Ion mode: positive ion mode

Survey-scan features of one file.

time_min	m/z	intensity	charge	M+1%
9.66	112.960	1.3e1	-	-
9.66	194.119	9.1e0	-	-
9.67	112.520	1.1e1	-	-
9.68	141.961	4.1e1	-	-
9.68	128.954	4.0e1	-	-
9.68	293.198	1.5e1	-	-
9.69	159.962	1.4e1	-	-
9.70	115.968	2.4e1	-	-
9.72	111.523	2.1e1	-	-
9.72	113.018	1.3e1	-	-
9.74	112.971	1.6e1	-	-
9.75	110.023	2.8e1	-	-
9.75	169.984	1.1e1	-	-
9.75	165.990	9.3e0	-	-
9.77	143.960	1.4e1	-	-
9.79	112.963	1.3e1	-	-
9.80	112.523	1.1e1	-	-
9.80	102.017	1.0e1	-	-
9.81	141.965	4.9e1	-	-
9.82	143.964	1.8e1	-	-
9.84	143.041	1.1e1	-	-
9.86	183.079	6.2e1	-	-
9.88	159.964	1.1e1	-	-
9.88	145.932	9.8e0	-	-
9.89	100.512	2.1e1	-	-
9.90	128.957	4.1e1	-	-
9.90	111.527	1.7e1	-	-
9.90	140.996	1.4e1	-	-
9.91	158.005	3.5e1	-	-
9.92	113.022	1.2e1	-	-
9.92	156.968	1.2e1	-	-
9.94	186.955	3.0e1	-	-
9.95	130.011	2.0e1	-	-
9.97	182.980	1.7e1	-	-
9.97	159.973	1.4e1	-	-
9.97	112.962	1.4e1	-	-
9.99	154.989	1.9e1	-	-
10.00	169.980	1.7e1	-	-
10.00	596.262	9.1e0	-	-
10.01	115.971	2.0e1	-	-
10.03	130.968	3.4e1	-	-
10.04	130.013	1.2e1	-	-
10.04	113.016	1.0e1	-	-
10.05	416.190	1.8e1	-	-
10.05	112.021	5.9e1	-	-
10.05	446.231	5.3e1	-	-
10.05	186.955	3.0e1	-	-
10.07	182.975	1.6e1	-	-
10.07	101.077	1.1e1	-	-
10.08	111.986	1.8e1	-	-
10.10	130.010	1.3e1	-	-
10.12	158.003	3.4e1	-	-
10.13	128.957	3.6e1	-	-
10.13	112.520	1.4e1	-	-
10.14	353.199	1.2e1	-	-
10.14	416.190	1.1e1	-	-
10.15	338.221	3.3e1	-	-
10.16	145.950	1.1e1	-	-
10.16	159.967	1.5e1	-	-
10.18	297.238	1.0e1	-	-
10.19	111.986	1.4e1	-	-
10.20	112.020	6.0e1	-	-
10.20	115.969	2.2e1	-	-
10.20	293.209	1.2e1	-	-
10.21	139.992	2.7e1	-	-
10.21	143.963	1.5e1	-	-
10.22	140.992	9.2e0	-	-
10.23	100.514	2.7e1	-	-
10.23	182.979	1.4e1	-	-
10.23	165.986	9.1e0	-	-
10.25	135.121	3.7e1	-	-
10.26	115.967	2.3e1	-	-
10.27	360.295	6.5e1	-	-
10.27	158.005	3.8e1	-	-
10.27	390.303	3.7e1	-	-
10.27	361.305	1.7e1	-	-
10.27	569.202	1.5e1	-	-
10.28	130.015	1.6e1	-	-
10.29	186.961	3.3e1	-	-
10.29	169.978	1.7e1	-	-
10.29	696.338	1.7e1	-	-
10.29	368.626	1.4e1	-	-
10.30	701.299	4.6e1	-	-
10.30	128.957	3.5e1	-	-
10.30	111.524	2.0e1	-	-
10.31	261.216	5.1e1	-	-
10.31	368.131	4.2e1	-	-
10.31	366.128	4.1e1	-	-
10.31	705.275	2.8e1	-	-
10.31	678.329	1.4e1	-	-
10.32	141.961	4.7e1	-	-
10.32	100.514	2.3e1	-	-
10.32	515.286	1.9e1	-	-
10.32	569.194	1.6e1	-	-
10.32	100.018	9.1e0	-	-
10.33	101.075	1.0e1	-	-
10.34	143.964	2.4e1	-	-
10.34	184.986	1.8e1	-	-
10.34	154.991	1.7e1	-	-
10.35	182.984	1.8e1	-	-
10.36	404.317	5.8e1	-	-
10.36	140.997	1.3e1	-	-
10.38	497.291	4.3e1	-	-
10.38	659.326	3.6e1	-	-
10.40	367.128	2.7e1	-	-
10.41	141.966	4.8e1	-	-
10.42	159.972	1.0e1	-	-
10.43	478.251	1.0e1	-	-
10.46	115.969	2.6e1	-	-
10.46	117.962	1.3e1	-	-
10.48	492.239	3.2e1	-	-
10.49	112.517	1.2e1	-	-
10.50	241.879	9.1e0	-	-
10.51	128.958	3.7e1	-	-
10.51	139.994	2.8e1	-	-
10.51	184.981	2.0e1	-	-
10.51	169.975	1.2e1	-	-
10.52	141.962	3.5e1	-	-
10.53	100.513	2.7e1	-	-
10.53	145.949	9.9e0	-	-
10.54	110.023	3.3e1	-	-
10.54	113.018	1.2e1	-	-
10.55	229.138	1.3e1	-	-
10.55	415.188	1.1e1	-	-
10.57	659.319	5.2e1	-	-
10.57	368.126	4.7e1	-	-
10.57	702.289	3.7e1	-	-
10.57	733.251	3.7e1	-	-
10.57	186.960	3.0e1	-	-
10.57	309.192	2.0e1	-	-
10.57	730.734	1.3e1	-	-
10.57	674.229	9.1e0	-	-
10.58	497.285	6.3e1	-	-
10.58	705.794	5.9e1	-	-
10.58	704.271	5.2e1	2	72
10.58	595.248	3.1e1	-	-
10.58	367.634	2.9e1	-	-
10.58	735.244	2.0e1	-	-
10.58	309.203	2.0e1	-	-
10.58	722.380	1.3e1	-	-
10.58	1353.586	9.1e0	-	-
10.59	336.244	2.8e1	-	-
10.59	1375.601	2.5e1	-	-
10.59	569.206	2.1e1	-	-
10.59	293.196	1.6e1	-	-
10.59	1044.444	1.5e1	-	-
10.59	1043.925	1.5e1	-	-
10.59	1377.564	1.4e1	-	-
10.59	779.238	1.4e1	-	-
10.59	141.004	1.1e1	-	-
10.60	677.327	5.0e1	-	-
10.60	366.132	4.1e1	-	-
10.60	728.240	1.8e1	-	-
10.60	358.151	1.3e1	-	-
10.60	716.263	9.1e0	-	-
10.60	286.115	1.5e1	-	-
10.61	571.204	2.3e1	-	-
10.62	115.969	1.8e1	-	-
10.63	839.414	1.1e1	-	-
10.64	113.966	4.1e1	-	-
10.65	111.526	2.4e1	-	-
10.65	241.873	1.3e1	-	-
10.65	497.280	3.2e1	-	-
10.65	469.119	1.3e1	-	-
10.66	701.300	5.6e1	-	-
10.66	141.966	3.5e1	-	-
10.68	304.290	1.4e1	-	-
10.70	186.960	3.0e1	-	-
10.70	275.189	2.4e1	-	-
10.70	458.247	1.7e1	-	-
10.70	130.006	1.0e1	-	-
10.71	110.025	3.5e1	-	-
10.71	617.206	2.8e1	-	-
10.72	492.243	5.8e1	-	-
10.72	165.983	1.1e1	-	-
10.73	113.969	5.6e1	-	-
10.73	412.193	2.7e1	-	-
10.73	140.997	1.1e1	-	-
10.74	115.972	2.7e1	-	-
10.75	493.244	1.9e1	-	-
10.76	186.955	3.2e1	-	-
10.76	130.009	1.3e1	-	-
10.76	141.963	3.2e1	-	-
10.76	113.017	1.6e1	-	-
10.76	101.077	1.1e1	-	-
10.79	617.187	9.3e0	-	-
10.81	521.247	2.9e1	-	-
10.81	100.017	1.0e1	-	-
10.82	184.982	2.5e1	-	-
10.82	141.967	4.8e1	-	-
10.82	158.005	3.2e1	-	-
10.82	130.014	1.7e1	-	-
10.83	117.966	1.3e1	-	-
10.84	100.515	2.6e1	1	8
10.84	112.521	1.4e1	-	-
10.85	128.956	3.8e1	-	-
10.86	140.997	1.3e1	-	-
10.87	223.986	1.1e1	-	-
10.91	113.969	4.5e1	-	-
10.92	141.959	2.9e1	-	-
